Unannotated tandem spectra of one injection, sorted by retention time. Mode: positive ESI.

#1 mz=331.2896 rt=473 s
67.057:77 71.089:186 81.073:406 83.087:151 85.103:490 89.064:63 95.088:999 97.103:113 105.037:132 109.104:547 123.118:109 137.134:67 149.062:522 150.065:110 239.240:269 257.253:192 313.278:370 314.282:67

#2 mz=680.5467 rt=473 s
112.030:62 121.036:26 223.053:40 231.147:248 337.110:27 350.264:539 350.765:225 351.267:50 353.272:999 354.275:146 365.142:58 387.247:26 677.490:31

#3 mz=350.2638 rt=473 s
71.088:58 93.024:204 95.087:97 99.023:146 112.031:635 121.035:322 131.004:371 149.015:684 167.025:413 223.052:644 231.146:117 239.243:62 295.198:68 313.211:353 313.280:84 314.212:89 331.220:999 332.220:138

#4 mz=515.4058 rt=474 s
112.031:868 121.036:368 131.005:70 149.014:100 167.028:71 223.053:560 224.056:66 231.147:999 232.147:60 313.209:215 331.222:377 350.265:660 350.765:418 351.268:132 387.248:227 388.251:72 405.259:142 513.367:140

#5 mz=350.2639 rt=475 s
71.088:60 84.018:73 93.022:170 99.021:57 112.031:874 112.992:67 121.035:130 131.004:420 149.016:541 167.027:314 223.019:72 223.052:564 231.149:62 295.204:75 313.209:324 314.214:75 331.222:999 332.223:197

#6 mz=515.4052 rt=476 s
112.030:821 121.036:190 131.003:82 149.015:150 167.025:78 223.051:514 224.055:85 231.146:999 240.151:82 313.212:197 331.221:382 332.224:76 350.264:872 350.764:372 387.250:263 388.248:104 405.257:163 513.369:207

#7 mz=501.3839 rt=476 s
149.058:12 261.112:22 331.220:16 498.377:15 499.385:162 501.385:999

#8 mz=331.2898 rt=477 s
71.089:132 81.073:104 83.086:76 85.104:153 93.073:133 95.088:494 105.035:295 107.088:78 109.103:251 123.119:131 131.087:124 145.103:99 147.119:87 149.063:999 239.240:139 257.254:105 313.278:139 329.250:105

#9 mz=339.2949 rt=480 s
79.057:82 81.071:124 83.088:255 93.072:159 95.087:160 97.103:215 105.035:480 107.087:121 109.103:201 111.118:68 121.103:184 135.119:312 149.136:114 153.130:64 163.078:387 163.150:80 337.110:999 339.295:832

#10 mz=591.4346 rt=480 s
299.144:25 411.369:999 412.372:310 413.376:45 429.379:33 589.439:145

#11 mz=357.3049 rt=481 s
81.072:439 83.088:507 93.072:384 95.088:984 97.067:229 97.103:422 105.035:241 107.088:405 109.103:786 111.119:234 121.103:999 123.118:260 135.119:905 149.135:544 247.247:661 265.257:823 339.295:462 355.287:223

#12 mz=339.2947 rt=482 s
69.073:181 79.057:150 81.072:230 83.088:312 93.071:206 95.088:374 97.104:293 105.036:136 107.087:142 109.104:247 111.119:123 121.103:327 135.119:377 139.114:82 149.135:177 163.077:142 337.110:235 339.295:999

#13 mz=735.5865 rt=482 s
112.030:25 244.155:114 376.280:309 376.782:158 377.283:52 379.288:999 380.292:228 381.295:26

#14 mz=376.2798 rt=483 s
99.024:90 105.033:88 109.102:79 112.031:658 121.036:222 121.101:100 131.003:166 135.119:175 149.014:393 149.063:301 167.024:272 223.053:307 244.155:101 265.259:103 321.214:92 339.226:999 340.230:150 357.236:340

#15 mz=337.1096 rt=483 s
67.057:43 69.073:171 79.056:102 81.073:217 83.088:210 91.056:47 93.073:162 94.076:40 95.087:257 97.104:157 107.088:114 109.104:160 121.104:134 135.118:198 149.137:48 265.259:72 335.343:47 337.111:999

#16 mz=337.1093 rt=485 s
79.057:53 81.073:165 83.087:81 93.071:76 95.088:155 97.102:113 107.087:63 109.103:84 111.084:51 121.103:66 123.121:49 135.119:92 149.135:60 157.017:55 167.029:39 189.012:75 335.346:80 337.109:999

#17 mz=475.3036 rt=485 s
147.120:28 251.050:727 252.053:107 307.114:999 308.118:189 309.120:23 363.177:955 364.180:211 365.183:33 419.240:84 420.244:20

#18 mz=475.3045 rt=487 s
139.005:64 147.117:21 251.050:855 252.053:136 269.063:20 307.114:999 308.116:204 325.121:22 363.177:868 364.179:193 365.182:35 419.240:79 420.245:29

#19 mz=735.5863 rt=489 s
184.077:113 244.157:84 339.226:27 357.237:21 376.280:375 376.781:245 377.281:45 379.288:999 380.291:203 381.295:35 732.457:30 733.463:34

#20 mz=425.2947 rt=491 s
134.985:25 152.997:118 162.981:90 180.993:272 425.294:999

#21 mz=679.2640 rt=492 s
337.109:416 338.114:98 365.142:999 366.145:198 367.147:24

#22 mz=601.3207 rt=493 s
177.033:25 179.071:106 259.039:112 315.102:347 316.106:36 365.142:39 443.185:22 445.199:15 471.183:90 472.183:20 499.253:99 500.254:26 501.265:50 527.247:129 528.251:34 545.257:143 546.259:42 601.321:999

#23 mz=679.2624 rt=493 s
337.110:477 338.112:71 365.141:999 366.143:223 367.149:22

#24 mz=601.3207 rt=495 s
177.031:37 179.070:145 259.038:173 315.102:400 316.104:50 427.191:18 443.188:40 445.203:19 471.183:108 472.187:21 499.251:118 500.255:24 501.266:43 527.247:181 528.251:43 545.258:157 546.261:43 601.321:999

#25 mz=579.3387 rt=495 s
152.997:60 162.981:77 180.992:520 191.014:34 199.003:98 216.993:81 219.009:79 235.004:356 237.054:86 244.988:209 262.999:999 264.003:94 281.010:45 293.118:37 319.063:151 375.126:43 393.136:51 449.200:72

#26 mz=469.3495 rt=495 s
109.101:21 130.067:42 132.083:56 144.083:26 146.063:216 159.094:352 160.097:44 170.061:38 188.073:999 189.076:159 205.099:90 206.103:22 423.342:23 467.271:74

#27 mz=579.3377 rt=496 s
152.996:79 162.981:86 180.992:442 199.003:94 216.992:78 219.009:84 235.003:364 237.055:82 244.988:202 262.998:999 264.002:89 281.010:35 293.119:37 319.062:140 337.073:33 375.125:42 393.136:49 449.201:68

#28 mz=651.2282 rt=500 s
337.109:999 338.114:185 339.119:31 455.174:22

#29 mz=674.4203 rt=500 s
125.001:87 133.088:63 169.027:73 337.109:277 361.194:30 365.141:555 367.119:68 401.289:29 411.142:62 455.170:43 489.344:61 499.204:45 533.365:57 543.223:46 577.394:51 595.329:33 621.435:60 674.421:999

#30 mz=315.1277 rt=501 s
105.036:353 106.039:30 149.062:999 150.066:110

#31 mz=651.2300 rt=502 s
337.110:999 338.111:190 339.116:24 489.352:22

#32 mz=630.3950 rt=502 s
125.002:83 151.018:50 169.029:70 177.111:47 323.087:72 325.205:43 367.117:62 411.146:90 445.320:67 455.167:58 489.343:69 499.197:45 533.375:47 543.230:47 577.406:42 603.431:43 621.423:44 630.393:999

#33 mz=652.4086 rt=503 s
337.109:999 338.112:183 339.114:28 489.345:23 652.406:237

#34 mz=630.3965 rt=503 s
125.002:67 169.028:35 323.092:47 367.117:66 401.294:39 411.142:39 427.307:36 445.321:56 455.176:38 489.344:61 499.200:39 533.374:99 551.305:38 559.396:39 577.403:52 587.259:42 621.424:50 630.393:999

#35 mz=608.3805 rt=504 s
85.103:47 117.093:45 125.003:44 169.028:57 323.090:72 367.116:60 401.297:49 411.142:64 445.324:78 455.172:89 471.331:49 489.345:51 499.199:48 543.232:41 577.400:40 603.425:58 605.341:40 608.381:999

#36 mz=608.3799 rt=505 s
169.028:58 323.091:77 367.117:112 375.204:41 383.280:42 401.296:51 411.146:83 445.319:65 446.326:44 455.172:78 489.347:107 499.195:57 533.370:70 543.227:56 559.384:55 577.398:85 603.415:61 608.380:999

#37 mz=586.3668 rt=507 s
117.092:60 125.003:81 299.141:79 323.089:59 367.120:95 401.296:67 411.142:70 445.322:86 455.176:53 471.336:72 489.350:105 499.199:90 533.369:55 551.307:53 577.399:53 583.396:49 584.390:56 586.366:999

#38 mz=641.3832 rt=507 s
85.105:31 89.060:27 125.002:35 133.091:36 169.028:61 325.205:158 326.210:25 337.108:126 338.108:43 463.256:22 638.375:111 638.883:65 639.379:44 639.428:26 641.386:999

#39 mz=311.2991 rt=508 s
83.088:166 93.071:115 95.089:99 97.103:130 105.036:575 107.089:88 121.103:129 135.121:163 139.113:55 149.062:999 149.134:114 163.150:53 247.245:52 270.278:112 309.210:59

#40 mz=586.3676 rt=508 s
85.102:41 125.001:44 169.026:57 299.145:94 323.093:88 367.116:73 401.290:74 411.144:68 445.320:88 455.171:60 489.345:126 499.189:46 515.359:46 533.371:63 543.230:52 577.399:118 584.393:83 586.366:999

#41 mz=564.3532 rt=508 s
85.102:55 125.001:49 146.984:47 169.029:48 207.138:117 323.089:105 367.117:115 401.293:103 411.149:127 445.319:134 455.171:73 489.349:113 490.350:56 499.196:58 533.371:77 534.375:55 543.219:69 564.354:999

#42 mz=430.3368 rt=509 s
81.073:26 97.103:32 103.056:51 120.082:999 121.086:44 131.050:30 149.061:52 166.087:512 167.093:52 325.248:25 427.344:143 428.351:120

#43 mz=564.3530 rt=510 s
101.061:92 125.001:95 165.092:87 207.137:182 251.129:75 323.089:71 367.116:181 401.293:81 411.144:152 445.319:187 455.169:154 489.345:171 499.192:80 515.361:76 533.371:121 559.393:104 562.380:119 564.352:999

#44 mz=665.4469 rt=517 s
279.062:67 295.228:21 323.084:33 325.212:21 339.270:23 357.268:104 365.138:44 366.142:22 393.208:22 401.294:95 402.294:33 419.221:21 437.228:33 463.250:24 663.399:104 663.479:87 663.901:94 665.442:999

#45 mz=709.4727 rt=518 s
279.063:57 313.236:24 323.091:78 337.100:20 357.267:57 365.140:374 366.142:79 367.117:30 393.206:24 401.292:101 402.286:31 445.321:28 481.265:35 706.395:61 707.429:74 707.504:49 707.926:29 709.471:999

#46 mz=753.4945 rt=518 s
279.062:23 295.228:20 323.090:65 339.257:25 357.264:59 367.120:57 383.282:15 401.290:107 402.288:17 419.213:20 437.235:18 445.319:50 463.251:29 481.250:16 507.278:24 751.449:16 751.493:24 753.497:999

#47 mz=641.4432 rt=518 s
85.104:21 89.062:25 117.094:31 141.168:18 175.136:27 186.129:18 233.180:19 303.145:32 325.203:135 337.111:57 389.264:19 447.296:24 621.427:26 637.897:18 638.402:46 638.929:19 639.442:21 641.444:999

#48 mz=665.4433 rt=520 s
279.061:69 313.230:51 323.090:30 349.177:23 357.264:200 358.270:42 365.142:54 393.204:24 401.292:97 402.298:33 419.227:26 437.228:43 663.397:89 663.479:60 663.892:60 665.445:999

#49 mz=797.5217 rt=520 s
184.075:25 279.064:16 323.093:70 339.258:13 357.267:14 367.115:41 383.281:20 401.290:84 402.291:18 403.299:12 411.140:13 445.320:67 463.249:12 481.261:11 489.338:11 795.549:14 795.588:13 797.524:999

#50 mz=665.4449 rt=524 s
117.093:31 136.066:43 279.068:48 295.228:23 313.240:74 323.088:41 325.196:33 337.113:27 339.261:27 357.266:193 358.270:43 365.142:36 401.291:62 419.224:39 437.231:35 663.396:36 663.472:99 665.445:999

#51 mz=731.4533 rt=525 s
85.103:20 125.000:23 133.087:26 184.074:171 229.216:19 273.242:18 275.091:23 415.258:19 729.529:18 731.455:999

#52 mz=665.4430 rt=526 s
235.037:36 279.065:46 313.233:91 323.091:38 325.200:40 337.111:29 349.185:23 357.263:158 358.269:26 365.153:26 375.198:30 393.204:33 401.282:33 419.222:29 663.415:25 663.462:82 663.545:38 665.444:999

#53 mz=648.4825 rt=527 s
87.047:46 99.083:28 108.088:68 115.076:20 117.093:120 137.107:22 157.124:40 166.131:23 175.136:68 337.109:999 338.110:137 645.408:31 645.488:25

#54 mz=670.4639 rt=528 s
117.094:16 157.103:18 175.136:25 186.126:24 233.179:14 325.201:38 331.217:19 365.142:42 366.149:19 389.253:35 505.346:14 631.175:20 632.177:17 667.445:52 667.517:15 668.449:17 670.466:999

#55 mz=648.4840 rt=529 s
87.046:119 99.082:72 108.088:109 115.076:65 117.093:164 137.107:44 157.123:64 175.136:148 215.165:49 233.178:59 264.275:54 278.991:75 337.108:999 338.115:179 645.397:30 645.483:33

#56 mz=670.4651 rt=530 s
117.092:47 157.101:12 175.133:13 186.123:18 283.265:27 325.201:13 331.218:11 365.139:12 389.257:18 407.216:11 447.304:39 505.344:25 563.388:19 621.446:12 631.167:29 632.167:29 667.449:39 670.464:999

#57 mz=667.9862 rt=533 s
115.077:79 117.093:65 235.035:52 313.238:107 314.241:58 325.205:57 357.264:218 365.143:92 393.202:50 401.290:54 402.299:54 447.301:58 505.335:58 524.486:52 631.174:99 632.173:121 665.446:999 666.444:574

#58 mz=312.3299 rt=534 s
88.077:252 105.034:299 149.061:700 150.064:22 310.317:41 312.329:999

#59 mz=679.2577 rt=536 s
117.093:39 337.108:464 338.107:92 365.069:34 365.140:999 366.145:190 367.152:32 641.203:56 642.196:39 643.197:27 677.407:28

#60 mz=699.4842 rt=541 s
89.062:13 99.085:16 101.098:14 117.093:33 157.127:23 175.135:25 176.137:15 184.075:198 233.177:21 331.213:13 389.261:30 447.298:47 506.357:13 563.384:19 564.384:13 621.425:21 679.471:13 699.484:999

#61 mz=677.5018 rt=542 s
87.046:84 99.083:76 108.088:122 115.076:100 117.092:161 118.096:35 137.109:41 157.125:130 175.134:153 233.179:76 323.086:30 337.106:346 338.111:73 365.139:999 366.141:146 367.137:23 367.270:27 641.212:30

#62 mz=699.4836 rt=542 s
86.097:16 117.091:26 124.999:13 175.135:33 184.074:193 231.066:10 311.294:12 313.198:15 389.250:30 429.280:15 447.297:31 505.345:15 563.382:24 621.426:17 622.428:15 679.467:19 699.485:999

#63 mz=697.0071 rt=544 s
117.092:470 157.124:318 175.136:412 186.129:330 233.176:300 389.255:437 447.301:320 448.305:236 503.324:198 505.347:440 563.385:516 621.416:267 679.468:208 693.458:999 694.478:381

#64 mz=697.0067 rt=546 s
99.083:350 115.078:999 227.132:342 233.176:296 311.301:388 313.203:307 331.212:327 389.253:434 447.297:553 509.397:365 563.382:350 679.473:488 695.454:334

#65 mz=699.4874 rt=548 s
184.075:999 505.344:40 563.377:39 679.462:68 699.482:938

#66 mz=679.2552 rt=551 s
337.106:437 338.112:87 365.139:999 366.142:258 367.143:35 538.524:70 539.521:21 641.193:25

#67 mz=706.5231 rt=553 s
87.047:99 99.081:68 108.087:128 115.077:126 117.092:212 137.109:36 157.123:93 166.128:57 175.132:95 184.075:999 185.077:53 233.175:60 365.138:677 366.143:113 367.143:44 651.348:36 702.964:48 703.461:71

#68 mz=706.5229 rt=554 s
87.045:103 101.097:32 108.087:178 115.077:57 117.092:196 137.110:82 157.124:82 166.129:50 175.135:184 184.075:999 185.082:46 233.178:69 291.217:44 337.109:31 365.138:716 366.146:73 702.964:44 703.458:45

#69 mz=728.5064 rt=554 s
117.092:33 157.105:24 175.136:27 184.075:46 233.176:23 313.200:17 331.214:13 389.251:41 447.297:43 505.344:29 561.365:10 563.381:31 621.422:34 679.466:18 724.976:14 725.489:19 725.839:14 728.505:999

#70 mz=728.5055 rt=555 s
99.081:22 115.076:14 117.092:42 157.106:27 175.135:35 184.075:49 186.128:23 255.161:15 331.209:18 337.108:35 371.245:13 389.254:32 447.296:41 505.338:25 563.381:29 679.466:22 725.503:24 728.505:999

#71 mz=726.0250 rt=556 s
115.077:475 117.090:644 157.105:418 175.133:534 184.074:678 186.125:715 337.105:841 389.256:971 447.296:526 505.337:865 506.343:426 563.379:662 621.424:384 679.461:605 723.405:617 723.485:861 724.406:583 724.481:999

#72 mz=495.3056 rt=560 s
184.078:47 495.306:999

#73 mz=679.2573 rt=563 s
184.074:68 337.107:511 338.110:97 365.139:999 366.143:254 367.147:25 677.473:23

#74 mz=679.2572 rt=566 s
184.074:37 337.108:434 338.111:92 365.139:999 366.142:200 367.143:30

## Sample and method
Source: Homo sapiens
Mass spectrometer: maXis
Preparation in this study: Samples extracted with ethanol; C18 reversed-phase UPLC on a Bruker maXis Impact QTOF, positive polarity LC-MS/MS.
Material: feces
Clinical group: healthy late preterm infant
Method: C18 RP-UPLC maXis Impact positive mode
Tags: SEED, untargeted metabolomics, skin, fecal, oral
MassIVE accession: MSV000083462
